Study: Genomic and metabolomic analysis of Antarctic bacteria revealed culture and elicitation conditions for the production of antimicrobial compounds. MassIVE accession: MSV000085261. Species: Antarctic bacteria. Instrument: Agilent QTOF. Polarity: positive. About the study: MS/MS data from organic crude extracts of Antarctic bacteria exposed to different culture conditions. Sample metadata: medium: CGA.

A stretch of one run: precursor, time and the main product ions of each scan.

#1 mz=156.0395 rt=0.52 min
m/z	相対強度
55.933	100
72.936	39
60.985	21
59.007	11
56.945	7
70.960	5
54.938	4
56.934	4
56.961	3

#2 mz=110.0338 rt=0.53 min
m/z	相対強度
53.012	100
55.935	31
81.039	26
57.935	21

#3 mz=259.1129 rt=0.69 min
m/z	相対強度
130.062	100
115.052	64
55.935	56
69.030	47
68.981	39
117.056	26
129.048	23
56.965	22
112.917	21
154.061	20
96.914	19
77.037	19
100.949	19
157.090	18
103.053	18
113.915	13
71.005	11
103.060	11
57.935	9
116.049	8
154.900	8
50.014	5

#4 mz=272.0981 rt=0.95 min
m/z	相対強度
55.053	100
54.981	77
70.026	73
55.934	49
95.051	45
140.046	33
66.964	28
89.041	28
77.034	27
80.961	27
127.049	26
51.937	18
117.055	13
92.047	5

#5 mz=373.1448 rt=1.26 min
m/z	相対強度
157.070	100
145.070	86
130.064	54
91.054	53
116.059	38
199.075	35
79.052	33
146.078	23
69.031	21
103.055	17
171.073	16
156.056	13
229.056	10
276.001	10

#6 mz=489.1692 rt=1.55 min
m/z	相対強度
197.998	100
200.096	78
331.171	69
211.121	61
331.054	48
92.047	41
279.105	35
96.081	34
221.104	33
272.988	33
259.767	31
341.117	26
417.192	18
162.016	14
308.932	13

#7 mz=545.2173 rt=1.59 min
m/z	相対強度
57.032	100
103.047	57
69.034	56
432.119	35
177.031	33
84.977	25
216.073	25
269.096	25
210.966	24
109.096	21
131.027	19
326.101	19
109.968	18
151.041	15
214.021	13
81.073	11
142.060	8
107.033	6
130.094	3

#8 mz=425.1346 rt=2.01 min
m/z	相対強度
362.211	100
67.045	100
240.102	67
145.082	40
77.029	38
115.036	20
165.005	13
161.112	3

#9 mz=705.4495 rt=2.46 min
m/z	相対強度
205.079	100
62.982	97
104.992	27
69.034	7
206.087	6
215.088	4
105.071	4
349.058	3

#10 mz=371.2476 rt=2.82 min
m/z	相対強度
339.184	100
340.186	29
157.087	14
184.112	8
325.168	6
182.094	6
158.096	4
171.102	3
326.170	3
324.165	3
